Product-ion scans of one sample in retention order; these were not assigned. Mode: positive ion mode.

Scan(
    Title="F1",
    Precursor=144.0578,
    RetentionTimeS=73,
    MZ=[144.0573,115.0282,117.0335,91.0258,142.0423,116.0325,127.0294,128.0263,90.0180,103.0272],
    height=[1.000,0.782,0.551,0.303,0.185,0.164,0.146,0.110,0.066,0.061]
)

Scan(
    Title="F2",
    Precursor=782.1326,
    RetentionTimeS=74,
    MZ=[144.0578,161.0859,622.0300,145.0612,623.0332,162.0885],
    height=[1.000,0.189,0.169,0.133,0.032,0.023]
)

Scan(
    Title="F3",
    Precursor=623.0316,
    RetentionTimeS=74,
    MZ=[623.0313,540.0038,477.9843,558.0157,393.9643,475.9907,455.9832,415.9655,413.9718,541.0087],
    height=[1.000,0.831,0.313,0.252,0.203,0.196,0.156,0.123,0.114,0.098]
)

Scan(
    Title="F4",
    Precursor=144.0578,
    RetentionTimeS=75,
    MZ=[144.0572,115.0284,117.0333,91.0251,142.0423,116.0330,127.0293,128.0272,118.0370,89.0096],
    height=[1.000,0.766,0.505,0.279,0.189,0.151,0.121,0.103,0.079,0.076]
)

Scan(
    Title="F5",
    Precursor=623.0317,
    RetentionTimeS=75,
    MZ=[623.0311,540.0029,477.9840,558.0142,455.9828,475.9890,393.9642,415.9669,413.9688,541.0049],
    height=[1.000,0.839,0.309,0.285,0.165,0.160,0.131,0.114,0.101,0.087]
)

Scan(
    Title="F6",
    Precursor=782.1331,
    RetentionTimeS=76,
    MZ=[144.0579,622.0318,161.0867,145.0608,623.0290,162.0882],
    height=[1.000,0.176,0.164,0.118,0.033,0.026]
)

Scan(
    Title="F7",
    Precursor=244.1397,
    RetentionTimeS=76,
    MZ=[84.9993,199.0686,144.0578,187.0539,185.0596,200.0705,228.0613,145.0608,215.0907,83.0195],
    height=[1.000,0.677,0.628,0.158,0.158,0.146,0.117,0.116,0.089,0.088]
)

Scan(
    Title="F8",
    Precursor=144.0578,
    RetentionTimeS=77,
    MZ=[144.0574,115.0283,117.0329,91.0255,142.0419,128.0272,116.0339,127.0300,118.0368,89.0098],
    height=[1.000,0.757,0.505,0.283,0.208,0.167,0.150,0.149,0.082,0.072]
)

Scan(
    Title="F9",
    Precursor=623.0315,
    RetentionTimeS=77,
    MZ=[623.0317,540.0041,477.9856,558.0154,393.9632,475.9880,455.9839,413.9696,331.9427,415.9671],
    height=[1.000,0.908,0.369,0.295,0.179,0.158,0.141,0.129,0.106,0.095]
)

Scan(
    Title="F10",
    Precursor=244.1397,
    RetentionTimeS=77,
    MZ=[84.9992,199.0681,144.0578,187.0551,200.0713,185.0611,171.0693,215.0898,101.0321,144.0766],
    height=[1.000,0.524,0.178,0.130,0.122,0.120,0.092,0.074,0.072,0.063]
)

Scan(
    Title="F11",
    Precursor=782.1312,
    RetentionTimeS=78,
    MZ=[144.0577,622.0270,161.0859,145.0609,623.0342],
    height=[1.000,0.200,0.174,0.158,0.027]
)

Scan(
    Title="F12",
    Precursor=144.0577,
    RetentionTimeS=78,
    MZ=[144.0568,115.0284,117.0337,91.0243,116.0336,142.0421,129.0333,127.0294,128.0324,84.0167],
    height=[1.000,0.948,0.570,0.319,0.177,0.171,0.158,0.145,0.098,0.076]
)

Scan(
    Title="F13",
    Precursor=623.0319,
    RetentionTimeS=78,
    MZ=[623.0324,540.0045,477.9843,558.0163,475.9901,393.9630,455.9835,415.9670,413.9698,331.9436],
    height=[1.000,0.788,0.321,0.273,0.165,0.152,0.150,0.120,0.100,0.088]
)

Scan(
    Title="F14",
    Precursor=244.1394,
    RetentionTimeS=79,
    MZ=[84.9989,199.0684,187.0562,215.0902,200.0704,185.0617,171.0724,144.0598,144.0797,228.0615],
    height=[1.000,0.760,0.302,0.165,0.161,0.156,0.147,0.127,0.117,0.109]
)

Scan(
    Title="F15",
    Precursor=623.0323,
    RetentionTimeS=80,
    MZ=[623.0317,540.0039,477.9851,558.0144,475.9885,455.9830,393.9629,415.9660,541.0063,331.9442],
    height=[1.000,0.909,0.335,0.291,0.180,0.157,0.150,0.119,0.114,0.106]
)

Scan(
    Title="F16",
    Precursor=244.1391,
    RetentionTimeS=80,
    MZ=[84.9990,199.0681,187.0565,146.0366,215.0881,228.0614,200.0728,188.0586,144.0581,110.9497],
    height=[1.000,0.231,0.208,0.143,0.131,0.123,0.093,0.082,0.063,0.060]
)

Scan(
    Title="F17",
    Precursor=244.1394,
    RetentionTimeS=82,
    MZ=[84.9995,187.0555,199.0708,215.0878,185.0581,83.0189,172.9932,216.0879,146.0390,225.0701],
    height=[1.000,0.217,0.198,0.123,0.119,0.115,0.082,0.075,0.069,0.066]
)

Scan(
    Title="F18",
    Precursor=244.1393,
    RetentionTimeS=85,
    MZ=[84.9993,83.0191,187.0552,228.0605,199.0676,185.0625,225.0782,144.0807,101.0314,215.0885],
    height=[1.000,0.268,0.115,0.106,0.088,0.086,0.070,0.062,0.061,0.056]
)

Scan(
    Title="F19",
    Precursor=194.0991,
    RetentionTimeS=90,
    MZ=[105.0428,103.0276,107.0229,135.0207,79.0252,95.0217,105.0180,77.0074,135.0679,150.0725],
    height=[1.000,0.215,0.128,0.106,0.076,0.070,0.062,0.032,0.030,0.029]
)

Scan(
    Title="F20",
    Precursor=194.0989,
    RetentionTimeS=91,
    MZ=[105.0424,103.0268,79.0243,135.0196,107.0227,77.0077,115.0303,98.0320,143.0593],
    height=[1.000,0.241,0.201,0.185,0.133,0.125,0.057,0.054,0.051]
)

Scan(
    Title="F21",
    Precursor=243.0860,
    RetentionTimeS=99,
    MZ=[84.9988,187.0755,243.0886,215.0883,187.0581,228.0606,144.0797,216.0938,225.0738,103.0485],
    height=[1.000,0.105,0.103,0.101,0.092,0.069,0.057,0.035,0.031,0.027]
)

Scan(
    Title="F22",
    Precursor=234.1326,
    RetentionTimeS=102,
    MZ=[234.1339,133.0650,132.0566,134.0728,146.0725,84.9283,128.0408,205.1221,98.9594],
    height=[1.000,0.323,0.157,0.076,0.064,0.056,0.045,0.041,0.038]
)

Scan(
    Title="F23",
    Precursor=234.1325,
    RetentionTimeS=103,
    MZ=[234.1313,133.0656,132.0573,105.0436,148.9976,146.0769,130.0397,134.0710],
    height=[1.000,0.332,0.126,0.097,0.055,0.053,0.043,0.042]
)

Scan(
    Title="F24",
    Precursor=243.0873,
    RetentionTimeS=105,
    MZ=[84.9991,144.0788,187.0766,129.0546],
    height=[1.000,0.109,0.090,0.023]
)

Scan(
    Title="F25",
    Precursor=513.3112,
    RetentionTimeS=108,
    MZ=[209.0607,268.1386,210.0651,269.1418,227.0717,332.1382,166.0613],
    height=[1.000,0.392,0.116,0.060,0.033,0.021,0.020]
)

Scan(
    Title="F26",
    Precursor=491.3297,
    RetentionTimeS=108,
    MZ=[246.1553,247.1580,84.9982,187.0776,209.0599],
    height=[1.000,0.184,0.113,0.106,0.046]
)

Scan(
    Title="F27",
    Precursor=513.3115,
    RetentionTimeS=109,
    MZ=[209.0612,268.1374,210.0624,269.1385,166.0635,227.0661,246.1568],
    height=[1.000,0.633,0.208,0.094,0.053,0.032,0.032]
)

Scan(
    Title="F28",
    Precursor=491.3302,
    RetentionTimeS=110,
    MZ=[246.1548,187.0770,247.1597,85.0001,209.0620],
    height=[1.000,0.202,0.136,0.065,0.025]
)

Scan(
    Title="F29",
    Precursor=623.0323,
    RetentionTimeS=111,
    MZ=[623.0322,540.0037,477.9859,558.0154,475.9887,393.9644,455.9843,415.9669,541.0071,413.9712],
    height=[1.000,0.820,0.299,0.247,0.179,0.171,0.145,0.109,0.099,0.096]
)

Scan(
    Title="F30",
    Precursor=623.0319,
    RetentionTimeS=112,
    MZ=[623.0317,540.0039,477.9865,558.0144,393.9630,475.9895,455.9825,413.9720,331.9443,415.9661],
    height=[1.000,0.906,0.337,0.264,0.201,0.199,0.159,0.131,0.118,0.115]
)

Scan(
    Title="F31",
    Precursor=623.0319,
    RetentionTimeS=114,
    MZ=[623.0316,540.0042,477.9852,558.0153,475.9893,393.9637,455.9826,415.9651,413.9705,541.0069],
    height=[1.000,0.923,0.342,0.285,0.207,0.203,0.162,0.158,0.129,0.098]
)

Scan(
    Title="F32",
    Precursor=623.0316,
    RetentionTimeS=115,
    MZ=[623.0319,540.0035,477.9848,558.0149,393.9627,475.9901,455.9835,415.9668,541.0064,413.9698],
    height=[1.000,0.923,0.329,0.235,0.193,0.165,0.159,0.117,0.110,0.109]
)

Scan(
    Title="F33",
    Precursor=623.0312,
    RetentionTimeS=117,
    MZ=[623.0314,540.0036,477.9851,558.0146,393.9639,475.9894,455.9825,415.9657,413.9706,331.9433],
    height=[1.000,0.931,0.336,0.321,0.209,0.205,0.182,0.127,0.121,0.106]
)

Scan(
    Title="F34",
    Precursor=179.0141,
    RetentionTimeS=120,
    MZ=[118.9869,135.9922,179.0135,65.0059,121.0025,120.0559,136.9954,163.9869,119.9927,84.9290],
    height=[1.000,0.592,0.499,0.151,0.143,0.096,0.077,0.070,0.061,0.060]
)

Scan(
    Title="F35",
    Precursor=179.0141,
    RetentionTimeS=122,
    MZ=[118.9874,135.9918,179.0144,121.0038,65.0062,136.9957,102.9888,119.9893,107.9927,149.0032],
    height=[1.000,0.552,0.494,0.163,0.126,0.048,0.040,0.031,0.030,0.024]
)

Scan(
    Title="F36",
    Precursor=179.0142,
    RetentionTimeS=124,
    MZ=[118.9874,135.9918,179.0136,121.0034,65.0069,119.9911,107.9936,105.0059,136.9949,149.0064],
    height=[1.000,0.632,0.460,0.137,0.078,0.068,0.045,0.036,0.036,0.030]
)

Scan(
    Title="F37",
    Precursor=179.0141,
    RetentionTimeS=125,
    MZ=[118.9874,135.9919,179.0142,121.0051,65.0063,119.9902,149.0108,77.0078,151.0176,98.9486],
    height=[1.000,0.482,0.371,0.096,0.077,0.055,0.034,0.032,0.027,0.027]
)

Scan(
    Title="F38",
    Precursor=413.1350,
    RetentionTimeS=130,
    MZ=[136.0384,162.0198,281.0861,137.0388,282.0923,163.0232,120.0392],
    height=[1.000,0.630,0.251,0.065,0.050,0.048,0.022]
)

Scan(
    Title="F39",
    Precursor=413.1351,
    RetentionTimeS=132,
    MZ=[136.0384,162.0192,281.0864,120.0409,137.0435,163.0279,72.0486,119.0102],
    height=[1.000,0.851,0.320,0.086,0.059,0.056,0.051,0.049]
)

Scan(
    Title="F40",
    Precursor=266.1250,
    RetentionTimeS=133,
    MZ=[84.9992,136.0367,105.0060,207.0483,144.0790,266.1244,77.0104,185.1105,136.9687],
    height=[1.000,0.145,0.121,0.117,0.102,0.081,0.066,0.041,0.037]
)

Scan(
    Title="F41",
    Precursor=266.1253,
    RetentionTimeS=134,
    MZ=[84.9994,105.0073,136.0384,207.0476,266.1232,121.0575,129.0577,79.0252,144.0775,105.0445],
    height=[1.000,0.310,0.122,0.107,0.084,0.069,0.057,0.056,0.054,0.046]
)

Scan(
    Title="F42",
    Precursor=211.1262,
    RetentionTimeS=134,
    MZ=[112.0495,211.1270,166.1020,193.1152,100.0479,84.0530,94.0375,98.0328,176.0899,194.1188],
    height=[1.000,0.910,0.200,0.154,0.148,0.101,0.048,0.043,0.043,0.041]
)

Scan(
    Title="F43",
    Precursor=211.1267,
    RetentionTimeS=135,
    MZ=[211.1269,112.0496,166.1008,193.1150,94.0362,100.0485,84.0508,176.0882,95.0565,175.1030],
    height=[1.000,0.916,0.247,0.234,0.112,0.090,0.073,0.055,0.051,0.028]
)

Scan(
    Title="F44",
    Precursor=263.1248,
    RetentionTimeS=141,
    MZ=[120.0555,116.0451,103.0271,70.0341,149.1092,122.0468,158.9696,121.0552,123.0521,84.9291],
    height=[1.000,0.417,0.155,0.085,0.056,0.043,0.038,0.035,0.035,0.033]
)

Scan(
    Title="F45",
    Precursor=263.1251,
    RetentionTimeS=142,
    MZ=[120.0558,103.0257,116.0459,121.0561,104.0317,70.0323,91.0273,144.9705,93.0386,235.0787],
    height=[1.000,0.166,0.113,0.109,0.075,0.067,0.066,0.043,0.039,0.037]
)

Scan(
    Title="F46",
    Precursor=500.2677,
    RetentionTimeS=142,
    MZ=[217.1012,213.1062,185.1090,70.0332,218.1022,214.1106,187.0900,288.1472,199.0884,72.0485],
    height=[1.000,0.717,0.183,0.109,0.089,0.088,0.079,0.077,0.073,0.062]
)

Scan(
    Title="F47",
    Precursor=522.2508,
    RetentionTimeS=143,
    MZ=[522.2504,421.1993,460.2471,461.2539,504.2396,278.1369,324.1380,422.2051,478.2272,207.0917],
    height=[1.000,0.523,0.464,0.142,0.133,0.116,0.116,0.109,0.100,0.061]
)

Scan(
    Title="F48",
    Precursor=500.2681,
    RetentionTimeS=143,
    MZ=[217.1010,213.1047,70.0334,155.0596,72.0489,187.0874,218.1065,127.0614,130.0261,141.0786],
    height=[1.000,0.385,0.275,0.268,0.185,0.155,0.150,0.112,0.104,0.103]
)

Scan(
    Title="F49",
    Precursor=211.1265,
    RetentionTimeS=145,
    MZ=[112.0495,211.1268,193.1152,166.1012,100.0493,84.0520,84.9310,113.0534,176.0850,94.0364],
    height=[1.000,0.938,0.253,0.187,0.130,0.065,0.063,0.060,0.052,0.039]
)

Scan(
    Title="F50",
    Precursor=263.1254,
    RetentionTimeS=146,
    MZ=[120.0555,116.0441,103.0266,121.0594,93.0414,151.1031,105.0174,163.1019,109.0759,114.0275],
    height=[1.000,0.247,0.103,0.071,0.054,0.052,0.046,0.046,0.040,0.038]
)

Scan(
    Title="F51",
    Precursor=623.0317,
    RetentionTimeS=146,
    MZ=[623.0308,540.0044,477.9855,558.0153,475.9897,455.9822,393.9644,415.9658,331.9432,413.9694],
    height=[1.000,0.984,0.354,0.293,0.210,0.206,0.194,0.153,0.143,0.129]
)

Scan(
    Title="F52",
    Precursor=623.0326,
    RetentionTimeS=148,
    MZ=[623.0315,540.0044,477.9853,558.0142,475.9896,393.9643,455.9830,415.9652,413.9713,331.9443],
    height=[1.000,0.817,0.317,0.264,0.196,0.178,0.167,0.118,0.110,0.097]
)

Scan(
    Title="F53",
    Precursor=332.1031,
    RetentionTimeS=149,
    MZ=[217.0327,121.0033,116.0447,175.0189,70.0331,168.0376,218.0376,122.9827,189.0330,122.0078],
    height=[1.000,0.816,0.625,0.397,0.189,0.130,0.114,0.091,0.059,0.055]
)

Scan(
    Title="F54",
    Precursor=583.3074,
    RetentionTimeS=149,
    MZ=[399.1803,245.0987,302.1233,400.1848,155.0613,246.1035,70.0331,401.1841,157.1109,86.0665],
    height=[1.000,0.824,0.494,0.206,0.199,0.087,0.076,0.075,0.071,0.064]
)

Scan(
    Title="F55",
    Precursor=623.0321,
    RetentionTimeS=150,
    MZ=[623.0321,540.0038,477.9854,558.0157,475.9893,455.9836,393.9641,415.9657,413.9696,541.0039],
    height=[1.000,0.834,0.334,0.297,0.186,0.183,0.151,0.124,0.117,0.091]
)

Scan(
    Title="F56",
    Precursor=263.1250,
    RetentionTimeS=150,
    MZ=[120.0556,116.0451,121.0577,201.0420,95.0324,103.0277,245.0591,261.1196,93.0429,70.0344],
    height=[1.000,0.368,0.159,0.078,0.076,0.072,0.065,0.061,0.059,0.056]
)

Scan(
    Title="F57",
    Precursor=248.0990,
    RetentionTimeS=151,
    MZ=[147.0816,146.0734,148.0867,84.9990,160.0913,105.0413,86.0666,132.0558,166.0643,161.0973],
    height=[1.000,0.610,0.205,0.192,0.139,0.045,0.040,0.039,0.033,0.031]
)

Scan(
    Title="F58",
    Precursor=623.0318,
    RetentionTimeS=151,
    MZ=[623.0319,540.0032,477.9849,558.0140,455.9822,475.9890,393.9635,413.9703,415.9648,331.9431],
    height=[1.000,0.884,0.302,0.270,0.190,0.164,0.161,0.130,0.117,0.111]
)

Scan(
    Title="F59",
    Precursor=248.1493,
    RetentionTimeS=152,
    MZ=[248.1499,147.0816,146.0744,148.0868,160.0922,85.0006,105.0443,228.0871,132.0537,144.0568],
    height=[1.000,0.348,0.128,0.066,0.045,0.044,0.043,0.017,0.015,0.014]
)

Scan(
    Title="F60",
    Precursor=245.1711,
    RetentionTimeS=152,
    MZ=[147.0814,187.0559,105.0426,146.0734,215.0898,86.0676,228.0612,85.0009,243.0871,215.0566],
    height=[1.000,0.924,0.760,0.500,0.468,0.437,0.414,0.349,0.334,0.201]
)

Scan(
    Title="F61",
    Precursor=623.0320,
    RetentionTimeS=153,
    MZ=[623.0323,540.0049,477.9850,558.0152,393.9619,475.9904,455.9835,415.9675,413.9716,541.0078],
    height=[1.000,0.882,0.328,0.291,0.234,0.202,0.175,0.140,0.132,0.101]
)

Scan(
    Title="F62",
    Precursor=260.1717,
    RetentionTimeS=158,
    MZ=[84.9989,201.0942,260.1715,144.0791,120.0564,86.0022],
    height=[1.000,0.180,0.110,0.103,0.066,0.031]
)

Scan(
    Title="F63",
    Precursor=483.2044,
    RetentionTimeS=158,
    MZ=[166.0653,195.0578,253.1040,147.0536,120.0553,213.0699,175.0511,304.1173,169.0399,144.0423],
    height=[1.000,0.676,0.487,0.451,0.425,0.396,0.270,0.266,0.247,0.220]
)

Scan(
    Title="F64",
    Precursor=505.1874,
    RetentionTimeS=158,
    MZ=[358.1131,505.1862,271.0767,340.1024,314.0848,359.1162,253.0642,487.1754,312.1058,461.1597],
    height=[1.000,0.716,0.277,0.158,0.130,0.129,0.079,0.059,0.057,0.050]
)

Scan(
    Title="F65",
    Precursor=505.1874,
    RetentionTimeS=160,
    MZ=[358.1145,505.1862,271.0780,340.1013,359.1209,314.0840,362.1154,230.1040,156.0573,116.0441],
    height=[1.000,0.631,0.313,0.284,0.186,0.140,0.103,0.088,0.086,0.085]
)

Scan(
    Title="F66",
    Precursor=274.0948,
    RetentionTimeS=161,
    MZ=[121.0033,257.0647,139.0149,163.0170,138.0299,95.0216,201.0739,145.0071,215.0517,70.0339],
    height=[1.000,0.368,0.197,0.144,0.137,0.105,0.091,0.090,0.083,0.078]
)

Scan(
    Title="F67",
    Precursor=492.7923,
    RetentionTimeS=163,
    MZ=[169.1127,406.7450,407.2467,145.0747,197.1090,241.1170,100.0484,173.0728,454.2738,70.0342],
    height=[1.000,0.948,0.567,0.532,0.444,0.425,0.318,0.311,0.268,0.250]
)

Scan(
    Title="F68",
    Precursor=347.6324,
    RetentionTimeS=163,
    MZ=[314.1642,184.0545,315.1679,186.0710,160.0529,296.1528,84.0165,215.1203,130.0269,146.0372],
    height=[1.000,0.181,0.145,0.142,0.122,0.111,0.103,0.102,0.096,0.088]
)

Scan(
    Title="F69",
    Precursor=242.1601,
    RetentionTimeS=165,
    MZ=[128.0461,100.0482,70.0341,187.0555,101.0506,129.0522,228.0624,215.0891,225.0748,196.1514],
    height=[1.000,0.650,0.102,0.066,0.038,0.037,0.034,0.034,0.026,0.025]
)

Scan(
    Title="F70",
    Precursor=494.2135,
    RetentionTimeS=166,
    MZ=[162.0007,245.1057,169.1014,151.0898,133.0775,115.9902,143.9887,348.1372,227.0938,419.1762],
    height=[1.000,0.305,0.292,0.261,0.220,0.210,0.207,0.142,0.123,0.106]
)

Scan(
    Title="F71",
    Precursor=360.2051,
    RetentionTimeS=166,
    MZ=[201.1052,156.0812,86.0670,141.0796,229.1167,202.1062,166.0670,88.0095,360.2089,183.0918],
    height=[1.000,0.386,0.210,0.174,0.112,0.095,0.088,0.078,0.059,0.059]
)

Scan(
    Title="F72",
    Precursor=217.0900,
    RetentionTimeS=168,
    MZ=[155.0481,173.0605,111.0182,83.0189,113.0333,127.0507,101.0331,217.0908,99.0151,69.0016],
    height=[1.000,0.668,0.627,0.434,0.260,0.222,0.138,0.103,0.103,0.045]
)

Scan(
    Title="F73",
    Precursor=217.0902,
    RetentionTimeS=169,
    MZ=[155.0487,111.0180,83.0198,173.0603,113.0355,127.0511,101.0308,84.9301,114.0343,137.0359],
    height=[1.000,0.564,0.339,0.333,0.148,0.147,0.116,0.079,0.059,0.053]
)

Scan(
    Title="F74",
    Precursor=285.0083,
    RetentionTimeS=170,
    MZ=[92.0215,108.0178,155.9890,110.0344,129.9928,156.9897,157.9883,109.0209,65.0061,254.0643],
    height=[1.000,0.963,0.789,0.117,0.085,0.068,0.049,0.046,0.040,0.038]
)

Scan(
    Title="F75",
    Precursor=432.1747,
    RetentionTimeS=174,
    MZ=[157.0469,162.0010,125.0707,285.1128,179.0275,95.0569,200.0921,107.0599,233.0427,357.1388],
    height=[1.000,0.708,0.422,0.413,0.369,0.349,0.316,0.308,0.285,0.169]
)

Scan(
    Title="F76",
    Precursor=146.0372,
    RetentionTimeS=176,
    MZ=[91.0257,117.0316,118.0390,90.0168,92.0289,119.0430,89.0104,105.9795,65.0066,116.0223],
    height=[1.000,0.715,0.672,0.077,0.074,0.069,0.058,0.037,0.036,0.033]
)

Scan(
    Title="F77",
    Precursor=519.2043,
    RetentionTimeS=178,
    MZ=[519.2030,121.0035,475.1799,461.0810,501.1963,489.1931,239.0183,376.1380,257.0311,363.0744],
    height=[1.000,0.200,0.188,0.172,0.160,0.134,0.096,0.087,0.086,0.084]
)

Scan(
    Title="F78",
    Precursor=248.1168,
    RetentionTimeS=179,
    MZ=[159.0621,109.0737,88.9751,160.0680,105.0428,99.0533,86.9595,107.0580,122.0010,127.0877],
    height=[1.000,0.194,0.166,0.083,0.066,0.065,0.064,0.039,0.037,0.037]
)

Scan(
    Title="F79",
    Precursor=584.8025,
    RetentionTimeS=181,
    MZ=[207.0947,235.0925,234.1299,129.0788,120.0548,159.0713,208.0984,162.0682,334.1674,471.1914],
    height=[1.000,0.367,0.133,0.130,0.115,0.097,0.093,0.089,0.057,0.054]
)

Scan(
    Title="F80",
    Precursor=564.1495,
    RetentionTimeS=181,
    MZ=[461.0817,299.0433,104.0429,462.0876,363.0789,257.0294,239.0184,121.0029,281.0338,163.0179],
    height=[1.000,0.417,0.396,0.393,0.311,0.275,0.256,0.251,0.217,0.183]
)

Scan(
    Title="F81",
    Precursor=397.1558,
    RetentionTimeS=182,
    MZ=[136.0384,148.0398,130.0413,182.1323,70.0329,323.0467,268.0880,187.0855,95.0566,311.1916],
    height=[1.000,0.174,0.161,0.134,0.065,0.065,0.054,0.043,0.041,0.041]
)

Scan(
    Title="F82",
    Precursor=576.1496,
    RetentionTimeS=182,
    MZ=[116.0447,461.0825,239.0183,462.0851,299.0430,121.0038,257.0302,337.0612,281.0325,419.0704],
    height=[1.000,0.969,0.413,0.375,0.371,0.257,0.234,0.173,0.167,0.140]
)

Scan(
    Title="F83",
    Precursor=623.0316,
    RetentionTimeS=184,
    MZ=[623.0303,540.0035,477.9847,558.0136,393.9648,455.9828,475.9896,541.0052,331.9439,415.9654],
    height=[1.000,0.952,0.360,0.298,0.199,0.199,0.193,0.119,0.107,0.101]
)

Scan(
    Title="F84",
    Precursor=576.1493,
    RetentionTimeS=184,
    MZ=[116.0453,461.0822,121.0040,257.0290,239.0201,281.0334,462.0837,117.0491,299.0432,163.0169],
    height=[1.000,0.662,0.336,0.269,0.237,0.188,0.168,0.154,0.130,0.108]
)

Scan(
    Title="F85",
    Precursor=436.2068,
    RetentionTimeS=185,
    MZ=[162.0000,161.0779,130.0253,272.1170,361.1696,143.9881,159.0636,290.1299,143.0665,186.1118],
    height=[1.000,0.530,0.479,0.385,0.369,0.355,0.307,0.294,0.255,0.252]
)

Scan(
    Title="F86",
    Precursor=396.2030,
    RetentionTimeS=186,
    MZ=[283.1139,396.2034,170.0221,284.1156,265.1025,237.1047,211.0775,253.1027,378.1924,366.1913],
    height=[1.000,0.583,0.470,0.106,0.092,0.087,0.065,0.045,0.044,0.032]
)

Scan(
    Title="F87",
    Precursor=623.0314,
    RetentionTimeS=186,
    MZ=[623.0314,540.0037,477.9856,558.0159,475.9894,393.9647,455.9826,415.9649,413.9702,331.9436],
    height=[1.000,0.861,0.310,0.252,0.174,0.157,0.143,0.120,0.101,0.081]
)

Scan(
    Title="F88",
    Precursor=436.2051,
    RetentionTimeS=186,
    MZ=[159.0623,287.1298,179.0282,162.0005,202.1082,127.0871,359.1560,233.0426,160.0651,75.9908],
    height=[1.000,0.259,0.246,0.240,0.174,0.157,0.094,0.090,0.080,0.055]
)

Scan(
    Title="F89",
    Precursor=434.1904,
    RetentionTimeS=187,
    MZ=[159.0624,162.0009,287.1298,179.0286,127.0870,202.1084,233.0434,160.0655,359.1556,75.9910],
    height=[1.000,0.233,0.217,0.189,0.151,0.137,0.080,0.079,0.074,0.055]
)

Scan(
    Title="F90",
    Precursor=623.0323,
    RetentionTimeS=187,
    MZ=[623.0314,540.0031,477.9866,558.0157,393.9635,455.9825,475.9886,413.9719,415.9658,331.9439],
    height=[1.000,0.792,0.291,0.266,0.187,0.158,0.149,0.113,0.105,0.093]
)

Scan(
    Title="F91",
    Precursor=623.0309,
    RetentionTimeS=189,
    MZ=[623.0312,540.0034,477.9849,558.0149,393.9629,475.9902,455.9832,415.9642,413.9724,331.9445],
    height=[1.000,0.866,0.331,0.259,0.190,0.188,0.163,0.111,0.109,0.107]
)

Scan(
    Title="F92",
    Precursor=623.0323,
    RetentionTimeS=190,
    MZ=[623.0318,540.0046,477.9861,558.0149,393.9651,475.9908,455.9830,413.9717,415.9662,331.9434],
    height=[1.000,0.891,0.349,0.323,0.185,0.183,0.177,0.130,0.127,0.108]
)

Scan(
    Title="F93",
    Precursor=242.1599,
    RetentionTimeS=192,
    MZ=[182.1346,242.1600,183.1394,187.0555,105.0425,215.0911,70.0339,228.0634,154.1382,225.0775],
    height=[1.000,0.342,0.123,0.063,0.053,0.051,0.044,0.043,0.033,0.030]
)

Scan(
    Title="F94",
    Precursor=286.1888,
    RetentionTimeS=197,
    MZ=[84.9989,286.1884,105.0422,227.1113,144.0783,148.0891,135.0524,183.0985,130.0400,200.0956],
    height=[1.000,0.149,0.121,0.097,0.096,0.074,0.044,0.044,0.043,0.040]
)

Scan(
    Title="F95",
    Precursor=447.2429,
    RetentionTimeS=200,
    MZ=[215.1215,419.1956,420.2015,235.0946,228.1422,70.0343,120.0554,391.2024,337.0600,339.0759],
    height=[1.000,0.878,0.241,0.222,0.193,0.186,0.155,0.138,0.122,0.117]
)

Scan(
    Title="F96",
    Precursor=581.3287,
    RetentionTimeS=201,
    MZ=[215.1220,343.2250,129.0777,242.1342,300.1066,522.2189,282.0954,144.0423,120.0556,213.0695],
    height=[1.000,0.310,0.287,0.239,0.234,0.223,0.218,0.181,0.180,0.160]
)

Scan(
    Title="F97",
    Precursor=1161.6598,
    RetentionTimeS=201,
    MZ=[1161.6591,593.2584,706.3428,522.2175,343.2254,594.2570,129.0776,707.3420,819.4321,447.1809],
    height=[1.000,0.371,0.310,0.194,0.156,0.094,0.094,0.090,0.086,0.067]
)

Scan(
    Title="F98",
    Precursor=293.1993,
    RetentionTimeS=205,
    MZ=[151.0894,105.0428,234.1691,152.0921,132.0569,291.1448,247.1140,106.0452,149.0730,93.0429],
    height=[1.000,0.510,0.129,0.121,0.108,0.099,0.086,0.073,0.060,0.053]
)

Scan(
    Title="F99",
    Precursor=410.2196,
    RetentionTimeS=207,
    MZ=[410.2192,392.2109,380.2074,237.1070,393.2151,281.1705,362.1931,144.0566,394.2183,381.2100],
    height=[1.000,0.228,0.153,0.064,0.053,0.040,0.031,0.021,0.017,0.015]
)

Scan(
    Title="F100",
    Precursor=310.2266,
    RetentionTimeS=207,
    MZ=[292.2152,310.2259,138.1039,293.2188,264.2177,274.2020,264.1823,246.2096,294.2227,126.1031],
    height=[1.000,0.683,0.271,0.161,0.075,0.047,0.045,0.035,0.034,0.030]
)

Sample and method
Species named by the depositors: Several mushrooms species
MS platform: impact HD
Setting: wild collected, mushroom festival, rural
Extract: methanol
Material: mushroom fruiting body tissue
Study: Mount Pisgah Mushrooms 2019 Samples
Keywords: Mushrooms, Mount Pisgah
